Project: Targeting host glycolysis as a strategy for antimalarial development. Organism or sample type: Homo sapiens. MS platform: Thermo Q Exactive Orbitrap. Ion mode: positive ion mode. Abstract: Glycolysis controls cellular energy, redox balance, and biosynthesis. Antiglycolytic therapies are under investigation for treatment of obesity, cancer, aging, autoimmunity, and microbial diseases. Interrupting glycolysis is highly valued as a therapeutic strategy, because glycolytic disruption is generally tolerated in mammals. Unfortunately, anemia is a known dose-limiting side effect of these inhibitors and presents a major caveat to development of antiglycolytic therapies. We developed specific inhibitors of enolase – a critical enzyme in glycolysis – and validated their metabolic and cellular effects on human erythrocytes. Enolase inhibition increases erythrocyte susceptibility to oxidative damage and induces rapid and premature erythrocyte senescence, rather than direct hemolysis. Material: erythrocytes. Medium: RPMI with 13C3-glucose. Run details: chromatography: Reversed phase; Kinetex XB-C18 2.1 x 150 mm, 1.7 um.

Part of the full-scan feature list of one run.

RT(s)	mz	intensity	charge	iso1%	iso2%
5	211.206	4.9e4	-	-	-
6	165.128	5.2e4	-	-	-
7	144.138	4.6e4	-	-	-
9	223.169	5.7e4	-	-	-
9	103.059	5.4e4	-	-	-
9	148.116	4.8e4	-	-	-
10	131.123	6.9e4	-	-	-
12	81.053	4.5e4	-	-	-
12	225.185	4.5e4	-	-	-
13	229.907	5.7e4	-	-	-
13	153.937	5.1e4	-	-	-
13	143.927	4.8e4	-	-	-
13	100.113	4.8e4	-	-	-
15	159.962	5.3e4	-	-	-
15	178.058	5.1e4	-	-	-
15	178.123	5.0e4	-	-	-
15	126.925	6.4e4	-	-	-
15	187.134	5.9e4	-	-	-
15	173.117	5.2e4	-	-	-
15	121.966	4.8e4	-	-	-
16	85.085	5.6e4	-	-	-
19	102.536	6.6e4	-	-	-
19	131.114	5.8e4	-	-	-
19	185.129	5.0e4	-	-	-
20	186.112	4.4e4	-	-	-
23	131.123	7.2e4	-	-	-
23	97.077	5.2e4	-	-	-
23	156.077	4.8e4	-	-	-
23	189.127	6.4e4	-	-	-
23	117.070	6.1e4	-	-	-
25	392.288	5.3e4	-	-	-
26	158.118	6.0e4	-	-	-
27	182.093	5.5e4	-	-	-
28	239.089	6.3e4	-	-	-
28	180.984	6.0e4	-	-	-
28	519.139	5.4e4	-	-	-
28	131.071	5.1e4	-	-	-
28	81.053	4.4e4	-	-	-
28	140.045	5.6e4	-	-	-
28	100.113	4.6e4	-	-	-
30	173.117	5.4e4	-	-	-
30	219.196	5.3e4	-	-	-
31	150.014	8.0e4	-	-	-
31	168.066	6.3e4	-	-	-
31	185.129	5.8e4	-	-	-
32	173.078	1.7e5	-	-	-
32	129.053	8.5e4	-	-	-
32	159.962	6.5e4	-	-	-
32	74.063	8.5e4	-	-	-
32	185.965	6.7e4	-	-	-
33	131.123	6.7e4	-	-	-
35	100.015	7.8e4	-	-	-
36	131.071	5.1e4	-	-	-
36	101.035	5.0e4	-	-	-
36	97.077	5.0e4	-	-	-
37	97.512	1.7e5	-	-	-
37	108.518	7.7e4	-	-	-
37	377.263	5.0e4	-	-	-
38	98.962	9.5e4	-	-	-
38	159.065	7.4e4	-	-	-
38	167.056	6.0e4	-	-	-
38	157.061	5.2e4	-	-	-
38	182.029	5.2e4	-	-	-
38	327.008	5.1e4	-	-	-
38	185.129	4.9e4	-	-	-
38	101.097	4.9e4	-	-	-
39	86.033	5.7e4	-	-	-
39	120.045	5.0e4	-	-	-
40	182.093	5.9e4	-	-	-
40	307.083	9.9e4	-	-	-
40	103.051	5.6e4	-	-	-
40	82.538	5.4e4	-	-	-
40	126.092	4.5e4	-	-	-
41	85.085	4.9e4	-	-	-
42	236.957	6.6e4	-	-	-
42	157.086	5.2e4	-	-	-
43	102.536	7.9e4	-	-	-
43	234.956	6.4e4	-	-	-
43	175.112	5.5e4	-	-	-
43	158.986	4.4e4	-	-	-
44	141.983	1.5e5	-	-	-
44	156.991	1.4e5	-	-	-
44	91.028	1.3e5	-	-	-
44	210.933	1.2e5	-	-	-
44	72.938	9.2e4	-	-	-
44	159.965	8.1e4	-	-	-
44	95.061	7.3e4	-	-	-
44	157.974	6.3e4	-	-	-
44	209.190	6.0e4	-	-	-
44	155.118	5.0e4	-	-	-
44	122.547	1.6e5	-	-	-
44	211.941	8.1e4	-	-	-
44	219.195	4.6e4	-	-	-
46	173.117	5.9e4	-	-	-
46	108.959	5.2e4	-	-	-
46	392.288	4.9e4	-	-	-
46	153.956	1.8e5	-	-	-
46	118.943	1.5e5	-	-	-
46	163.965	1.5e5	-	-	-
46	140.996	1.4e5	-	-	-
